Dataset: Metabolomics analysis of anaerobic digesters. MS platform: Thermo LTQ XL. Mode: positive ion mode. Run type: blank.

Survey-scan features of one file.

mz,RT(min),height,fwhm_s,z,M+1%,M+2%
256.952,15.30,3.0e4,14,-,-,-
90.526,15.30,2.5e4,18,-,-,-
391.224,15.30,1.0e4,18,-,-,-
118.086,15.32,2.9e4,18,-,-,-
279.038,15.32,8.8e3,6,-,-,-
158.012,15.33,3.5e5,5,-,-,-
81.988,15.33,6.1e4,36,-,-,-
202.027,15.33,2.8e4,26,-,-,-
503.376,15.33,8.2e3,6,-,-,-
117.113,15.35,2.1e4,67,-,-,-
112.896,15.35,1.8e4,14,-,-,-
282.014,15.35,1.2e4,9,-,-,-
321.131,15.35,1.2e4,40,-,-,-
170.128,15.36,1.8e4,6,-,-,-
165.116,15.36,9.9e3,16,-,-,-
59.061,15.38,2.1e4,7,-,-,-
158.012,15.39,3.1e5,5,-,-,-
98.975,15.39,4.6e4,5,-,-,-
200.042,15.39,1.6e4,15,-,-,-
167.110,15.39,1.2e4,17,-,-,-
81.520,15.41,2.0e4,11,-,-,-
612.357,15.41,1.1e4,11,-,-,-
163.132,15.41,1.1e4,36,-,-,-
109.076,15.41,7.1e3,13,-,-,-
164.113,15.42,7.4e4,15,-,-,-
98.975,15.45,3.5e4,10,-,-,-
414.321,15.45,1.8e4,16,-,-,-
80.993,15.45,1.5e4,36,-,-,-
139.990,15.45,1.3e4,46,-,-,-
278.054,15.45,8.2e3,8,-,-,-
172.908,15.45,7.7e3,4,-,-,-
306.264,15.45,7.7e3,6,-,-,-
165.109,15.47,2.4e5,24,-,-,-
64.015,15.47,1.6e5,5,-,-,-
435.250,15.47,3.2e4,16,-,-,-
124.087,15.47,1.2e4,20,-,-,-
200.945,15.47,1.0e4,12,-,-,-
330.337,15.47,8.4e3,11,-,-,-
290.512,15.47,6.5e3,4,-,-,-
120.966,15.48,2.4e4,28,-,-,-
